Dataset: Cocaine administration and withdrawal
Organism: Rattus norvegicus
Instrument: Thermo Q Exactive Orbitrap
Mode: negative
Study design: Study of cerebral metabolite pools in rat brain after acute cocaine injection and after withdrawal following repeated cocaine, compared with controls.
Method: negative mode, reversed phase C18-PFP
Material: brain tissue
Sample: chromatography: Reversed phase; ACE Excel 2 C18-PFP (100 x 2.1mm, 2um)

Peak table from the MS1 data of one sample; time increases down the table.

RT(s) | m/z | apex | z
132 | 462.4 | 8.6e3 | -
132 | 162.1 | 8.5e3 | -
132 | 663.2 | 8.0e3 | -
132 | 463.2 | 7.9e3 | -
132 | 143.1 | 7.7e3 | -
132 | 192.2 | 7.5e3 | -
132 | 528.1 | 7.5e3 | -
132 | 337.2 | 7.4e3 | -
132 | 931.1 | 7.2e3 | -
132 | 768.3 | 6.9e3 | -
132 | 403.3 | 6.8e3 | -
132 | 869.1 | 6.8e3 | -
132 | 709.3 | 6.7e3 | -
132 | 630.7 | 2.1e4 | -
132 | 562.1 | 1.5e4 | -
132 | 505.1 | 1.5e4 | 1
132 | 502.3 | 1.2e4 | -
132 | 802.3 | 1.1e4 | -
132 | 336.2 | 1.0e4 | -
132 | 512.7 | 9.7e3 | 1
132 | 300.5 | 8.7e3 | -
132 | 610.4 | 8.6e3 | -
132 | 747.2 | 7.5e3 | -
132 | 97.0 | 7.1e3 | -
132 | 915.0 | 6.9e3 | 1
133 | 445.1 | 2.7e4 | 1
133 | 860.2 | 2.2e4 | 1
133 | 724.1 | 2.0e4 | -
133 | 339.3 | 1.2e4 | -
133 | 330.2 | 1.2e4 | -
133 | 444.1 | 1.1e4 | -
133 | 673.4 | 1.0e4 | 1
133 | 961.5 | 9.5e3 | -
133 | 328.1 | 9.4e3 | -
133 | 652.5 | 9.4e3 | -
133 | 316.2 | 9.0e3 | -
133 | 926.4 | 8.9e3 | -
133 | 581.1 | 8.4e3 | -
133 | 281.2 | 6.8e3 | -
133 | 197.1 | 6.8e3 | -
133 | 265.1 | 2.2e4 | 1
133 | 260.2 | 2.1e4 | -
133 | 580.1 | 1.3e4 | -
133 | 464.0 | 1.2e4 | -
133 | 483.1 | 9.8e3 | -
133 | 458.3 | 9.4e3 | -
133 | 582.2 | 8.3e3 | -
133 | 848.2 | 7.7e3 | -
133 | 426.2 | 6.8e3 | -
133 | 276.2 | 6.8e3 | -
133 | 527.2 | 6.7e3 | -
133 | 660.2 | 1.9e4 | 1
133 | 288.1 | 1.8e4 | 1
134 | 297.1 | 4.0e4 | 1
134 | 654.0 | 4.1e4 | 1
134 | 712.8 | 2.1e4 | 1
134 | 719.1 | 2.0e4 | 1
135 | 416.2 | 3.6e4 | 1
135 | 458.1 | 2.1e4 | -
135 | 396.2 | 1.2e4 | -
135 | 194.1 | 1.1e4 | -
135 | 368.1 | 9.4e3 | -
135 | 795.1 | 7.2e3 | 1
135 | 735.2 | 6.9e3 | 1
135 | 399.2 | 6.9e3 | -
135 | 461.2 | 1.8e4 | -
135 | 227.1 | 1.1e4 | -
135 | 771.1 | 1.0e4 | 1
135 | 770.4 | 1.0e4 | -
136 | 373.1 | 3.8e4 | 1
136 | 460.2 | 1.2e4 | -
136 | 367.1 | 2.2e4 | -
136 | 358.1 | 1.9e4 | -
136 | 608.2 | 1.8e4 | -
136 | 455.1 | 1.4e4 | 1
136 | 606.2 | 7.2e3 | -
137 | 352.2 | 1.5e4 | 1
137 | 900.2 | 1.1e4 | -
137 | 411.2 | 1.1e4 | -
137 | 271.1 | 9.7e3 | -
137 | 282.2 | 4.1e4 | 1
137 | 326.2 | 1.6e4 | -
137 | 521.2 | 1.2e4 | 1
137 | 577.0 | 8.3e3 | -
138 | 423.1 | 3.8e4 | 1
138 | 784.1 | 3.6e4 | 1
138 | 192.0 | 9.2e3 | -
138 | 311.2 | 3.1e4 | -
138 | 332.2 | 1.1e4 | -
138 | 450.3 | 9.5e3 | -
138 | 516.1 | 9.4e3 | -
139 | 932.1 | 3.2e4 | -
139 | 384.3 | 1.3e4 | 1
139 | 269.2 | 1.2e4 | -
139 | 357.7 | 7.1e3 | -
139 | 389.0 | 3.5e4 | -
139 | 188.0 | 1.9e4 | -
139 | 255.2 | 1.8e4 | 1
139 | 397.2 | 1.7e4 | 1
139 | 831.1 | 1.4e4 | -
139 | 165.1 | 9.1e3 | -
139 | 329.2 | 7.9e3 | -
139 | 425.2 | 7.6e3 | -
140 | 193.2 | 1.3e4 | -
140 | 328.2 | 1.2e4 | -
140 | 511.1 | 7.9e3 | 1
140 | 493.2 | 7.7e3 | -
140 | 407.2 | 6.8e3 | -
140 | 608.3 | 2.8e4 | -
140 | 299.0 | 2.0e4 | 1
140 | 506.2 | 1.1e4 | -
140 | 657.3 | 9.1e3 | -
140 | 162.1 | 7.4e3 | -
140 | 287.1 | 7.0e3 | -
140 | 376.0 | 9.5e3 | -
140 | 253.1 | 9.5e3 | -
140 | 312.1 | 8.5e3 | -
140 | 244.1 | 7.2e3 | -
140 | 616.9 | 7.2e3 | -
140 | 658.2 | 7.1e3 | -
141 | 770.2 | 2.9e4 | -
141 | 233.1 | 1.7e4 | -
141 | 358.1 | 1.2e4 | -
141 | 477.2 | 2.8e4 | 1
141 | 265.2 | 1.1e4 | -
141 | 149.0 | 1.1e4 | -
142 | 221.1 | 7.5e3 | -
142 | 373.2 | 3.4e4 | -
142 | 668.1 | 2.3e4 | 1
142 | 395.2 | 9.1e3 | -
142 | 666.1 | 7.0e3 | -
143 | 394.1 | 1.8e4 | -
143 | 204.0 | 1.8e4 | -
143 | 963.4 | 1.1e4 | 1
143 | 468.1 | 1.1e4 | -
143 | 422.2 | 6.9e3 | -
143 | 248.0 | 2.7e4 | -
143 | 272.1 | 1.5e4 | -
143 | 330.2 | 8.3e3 | -
144 | 325.2 | 1.0e4 | -
144 | 310.2 | 7.0e3 | -
144 | 326.2 | 6.8e3 | -
144 | 648.1 | 2.1e4 | 1
144 | 445.2 | 1.3e4 | -
144 | 444.2 | 1.2e4 | -
144 | 383.2 | 8.8e3 | -
144 | 178.1 | 8.2e3 | -
145 | 852.2 | 3.8e4 | 1
145 | 354.2 | 2.4e4 | -
145 | 458.1 | 1.6e4 | -
145 | 353.2 | 8.2e3 | -
145 | 874.2 | 8.1e3 | 1
145 | 368.1 | 1.3e4 | 1
145 | 998.3 | 8.4e3 | 1
146 | 284.2 | 1.1e4 | -
146 | 572.2 | 8.5e3 | -
146 | 370.2 | 1.3e4 | 1
147 | 322.1 | 2.8e4 | 1
147 | 373.1 | 2.1e4 | 1
147 | 471.1 | 1.1e4 | -
147 | 288.1 | 3.3e4 | 1
147 | 580.1 | 1.4e4 | 1
147 | 207.1 | 8.9e3 | -
147 | 314.2 | 8.7e3 | -
147 | 431.2 | 7.5e3 | 1
147 | 261.1 | 2.7e4 | 1
147 | 506.1 | 2.3e4 | 1
147 | 224.0 | 1.7e4 | -
147 | 463.1 | 1.1e4 | 1
147 | 253.1 | 1.1e4 | -
147 | 192.1 | 9.1e3 | -
147 | 493.1 | 6.7e3 | -
148 | 275.1 | 3.8e4 | 1
148 | 468.1 | 1.6e4 | 1
148 | 165.0 | 1.1e4 | -
148 | 202.1 | 7.0e3 | -
148 | 457.2 | 9.5e3 | -
149 | 227.1 | 2.2e4 | 1
149 | 576.2 | 1.8e4 | 1
149 | 273.1 | 2.9e4 | -
149 | 297.1 | 8.6e3 | -
150 | 410.1 | 6.7e3 | -
150 | 690.1 | 3.2e4 | 1
150 | 931.7 | 1.1e4 | -
151 | 363.1 | 1.8e4 | 1
151 | 352.1 | 1.3e4 | -
151 | 402.1 | 9.9e3 | 1
151 | 351.1 | 3.1e4 | -
151 | 913.0 | 6.7e3 | -
151 | 515.2 | 6.7e3 | -
152 | 245.1 | 1.8e4 | -
152 | 387.1 | 8.6e3 | -
152 | 502.2 | 7.7e3 | -
152 | 954.4 | 1.4e4 | -
152 | 324.2 | 9.5e3 | 1
152 | 284.2 | 9.4e3 | -
152 | 278.2 | 7.6e3 | -
152 | 750.0 | 6.7e3 | -
153 | 126.1 | 1.7e4 | -
153 | 549.2 | 7.5e3 | -
